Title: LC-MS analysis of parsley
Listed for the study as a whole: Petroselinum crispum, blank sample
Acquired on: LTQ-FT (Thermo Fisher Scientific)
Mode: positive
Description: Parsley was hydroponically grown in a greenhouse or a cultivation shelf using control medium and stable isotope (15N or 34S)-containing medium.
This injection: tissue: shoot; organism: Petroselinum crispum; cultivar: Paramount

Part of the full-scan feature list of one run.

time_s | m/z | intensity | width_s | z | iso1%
3526 | 378.2594 | 3.7e4 | 16 | 2 | 32
3526 | 835.2681 | 2.1e4 | 16 | - | -
3526 | 807.1966 | 2.0e4 | 44 | - | -
3526 | 662.3006 | 1.1e4 | 31 | - | -
3526 | 789.1898 | 1.1e4 | 28 | - | -
3526 | 301.0706 | 1.0e4 | 72 | - | -
3526 | 172.1695 | 1.0e4 | 93 | - | -
3530 | 318.1920 | 1.3e4 | 65 | - | -
3534 | 400.2718 | 6.4e4 | 20 | 2 | 42
3534 | 782.5092 | 5.1e4 | 20 | - | -
3534 | 771.2124 | 4.1e4 | 28 | 1 | 52
3534 | 953.2323 | 2.9e4 | 16 | - | -
3538 | 676.2889 | 1.5e5 | 16 | 1 | 41
3538 | 821.2890 | 1.8e4 | 35 | - | -
3542 | 422.2851 | 6.4e4 | 16 | - | -
3542 | 826.5390 | 4.3e4 | 16 | - | -
3542 | 661.2888 | 2.1e4 | 11 | - | -
3542 | 183.0650 | 1.3e4 | 20 | - | -
3546 | 655.1430 | 2.3e4 | 57 | - | -
3546 | 358.1850 | 1.3e4 | 32 | - | -
3549 | 471.1493 | 8.6e4 | 23 | 1 | 17
3549 | 444.2969 | 7.8e4 | 19 | 2 | 39
3549 | 323.1486 | 2.1e4 | 28 | - | -
3549 | 435.1273 | 1.5e4 | 20 | - | -
3549 | 271.0809 | 1.2e4 | 20 | - | -
3549 | 682.1658 | 1.0e4 | 137 | - | -
3549 | 395.1349 | 1.0e4 | 23 | - | -
3553 | 617.1862 | 1.5e5 | 23 | 1 | 32
3553 | 453.1388 | 1.2e5 | 23 | 1 | 25
3553 | 952.3582 | 9.3e4 | 16 | - | -
3553 | 781.1961 | 8.6e4 | 20 | - | -
3553 | 466.3113 | 7.5e4 | 20 | 2 | 44
3553 | 494.1649 | 5.3e4 | 23 | - | -
3553 | 1192.3602 | 2.3e4 | 28 | - | -
3553 | 671.1026 | 2.0e4 | 20 | - | -
3553 | 935.3374 | 1.5e4 | 20 | - | -
3557 | 925.2775 | 1.8e4 | 46 | - | -
3557 | 997.2909 | 1.2e4 | 16 | - | -
3557 | 783.2010 | 1.2e4 | 27 | - | -
3562 | 488.8262 | 3.0e4 | 21 | - | -
3562 | 345.2643 | 1.6e4 | 16 | - | -
3565 | 396.2225 | 4.0e4 | 20 | - | -
3565 | 510.3384 | 3.7e4 | 24 | 2 | 46
3565 | 845.2844 | 2.4e4 | 16 | - | -
3565 | 737.2131 | 2.3e4 | 28 | - | -
3565 | 774.4359 | 1.2e4 | 16 | - | -
3570 | 618.3109 | 2.3e4 | 20 | - | -
3570 | 421.2466 | 2.3e4 | 16 | - | -
3573 | 765.2232 | 8.7e4 | 20 | 1 | 37
3573 | 861.2678 | 9.7e3 | 20 | - | -
3582 | 1176.3233 | 2.3e4 | 64 | 1 | 51
3582 | 747.2105 | 1.3e4 | 28 | - | -
3585 | 983.3172 | 1.7e5 | 17 | 1 | 52
3585 | 801.2613 | 4.6e4 | 17 | 1 | 53
3585 | 847.2271 | 2.1e4 | 61 | 1 | 50
3588 | 395.0968 | 1.5e5 | 31 | 1 | 20
3588 | 1117.2803 | 6.6e4 | 93 | 1 | 59
3588 | 648.2949 | 5.2e4 | 13 | 1 | 36
3588 | 1049.3061 | 2.2e4 | 26 | - | -
3588 | 1233.3644 | 1.2e4 | 25 | - | -
3588 | 598.1029 | 1.2e4 | 66 | - | -
3588 | 761.2290 | 1.1e4 | 42 | - | -
3588 | 829.2204 | 1.1e4 | 26 | - | -
3591 | 1134.3071 | 6.3e4 | 97 | 1 | 55
3591 | 413.1073 | 6.2e4 | 35 | 1 | 20
3591 | 436.1234 | 5.5e4 | 23 | - | -
3591 | 654.0938 | 2.3e4 | 28 | - | -
3591 | 467.2841 | 1.3e4 | 16 | - | -
3591 | 581.1281 | 1.1e4 | 26 | - | -
3595 | 258.1521 | 2.1e4 | 26 | - | -
3595 | 721.1961 | 2.0e4 | 163 | - | -
3595 | 576.3947 | 1.9e4 | 21 | - | -
3595 | 799.2406 | 1.8e4 | 19 | - | -
3595 | 1193.3422 | 1.4e4 | 62 | - | -
3598 | 216.1956 | 3.1e4 | 22 | - | -
3598 | 669.1789 | 2.2e4 | 18 | - | -
3598 | 843.2698 | 1.4e4 | 18 | - | -
3601 | 421.2478 | 2.3e4 | 15 | - | -
3601 | 511.3095 | 2.0e4 | 15 | - | -
3601 | 868.2360 | 1.5e4 | 80 | - | -
3601 | 326.1594 | 1.2e4 | 20 | - | -
3604 | 309.1329 | 1.6e5 | 23 | 1 | 15
3604 | 767.2383 | 4.4e4 | 20 | 1 | 36
3604 | 675.3579 | 4.3e4 | 15 | 1 | 41
3604 | 710.3953 | 2.9e4 | 15 | - | -
3604 | 620.4194 | 2.3e4 | 20 | - | -
3604 | 513.3056 | 1.7e4 | 12 | - | -
3607 | 859.2628 | 3.8e4 | 29 | 1 | 44
3607 | 985.3238 | 2.0e4 | 14 | - | -
3610 | 555.3351 | 1.7e4 | 11 | - | -
3610 | 579.2077 | 1.3e4 | 27 | - | -
3615 | 1175.3238 | 3.1e4 | 29 | - | -
3615 | 1192.3479 | 2.8e4 | 97 | - | -
3615 | 360.1494 | 2.2e4 | 17 | - | -
3615 | 199.9877 | 1.3e4 | 23 | - | -
3615 | 1194.3635 | 9.7e3 | 36 | - | -
3618 | 1011.2742 | 2.3e4 | 78 | - | -
3621 | 703.1866 | 5.0e4 | 78 | 1 | 41
3621 | 807.1972 | 3.3e4 | 42 | 1 | 38
3621 | 585.2703 | 1.7e4 | 43 | - | -
